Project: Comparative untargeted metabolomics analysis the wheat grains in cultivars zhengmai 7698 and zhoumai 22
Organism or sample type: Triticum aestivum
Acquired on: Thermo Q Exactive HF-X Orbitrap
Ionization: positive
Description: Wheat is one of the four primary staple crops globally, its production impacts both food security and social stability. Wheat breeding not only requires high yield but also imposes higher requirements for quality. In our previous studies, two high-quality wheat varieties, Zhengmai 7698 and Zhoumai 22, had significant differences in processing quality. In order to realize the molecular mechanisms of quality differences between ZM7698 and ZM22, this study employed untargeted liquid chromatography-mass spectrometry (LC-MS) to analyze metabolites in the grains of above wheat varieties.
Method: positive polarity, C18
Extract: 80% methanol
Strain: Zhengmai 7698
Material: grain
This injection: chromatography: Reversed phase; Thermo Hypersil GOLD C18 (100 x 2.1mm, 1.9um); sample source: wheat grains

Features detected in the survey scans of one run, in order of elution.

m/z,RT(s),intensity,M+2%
1039.7931,629,2.2e7,27
463.2606,629,1.5e7,-
356.2922,629,1.4e7,-
233.1174,629,1.2e7,-
207.1017,629,1.1e7,-
343.2263,629,8.4e6,-
221.1173,629,5.0e6,-
987.2325,629,4.4e6,-
334.3105,629,4.4e6,-
301.1797,629,4.3e6,-
597.4335,629,4.0e6,-
515.2748,629,3.6e6,-
227.9551,629,3.3e6,-
429.2973,630,1.3e7,-
786.5051,630,1.3e7,16
599.4641,630,7.8e6,-
401.3002,630,4.7e6,-
985.2329,630,4.4e6,-
289.1799,630,3.9e6,-
379.3181,630,1.9e7,-
995.5909,630,5.5e6,-
413.3028,630,3.6e6,-
455.3337,631,1.6e7,14
732.6260,631,1.6e7,-
483.3448,631,3.7e6,-
445.2713,631,2.2e7,-
443.2688,631,8.4e6,-
221.6226,631,7.1e6,-
256.0792,631,5.5e6,-
565.5662,631,5.0e6,-
854.4886,631,4.6e6,-
416.2457,631,4.5e6,-
549.3767,631,4.4e6,-
492.8834,631,3.6e6,-
443.3516,632,2.5e7,-
463.2813,632,1.0e7,-
798.5632,632,8.9e6,-
566.8880,632,8.6e6,-
748.6210,632,6.9e6,-
405.2762,632,5.9e6,-
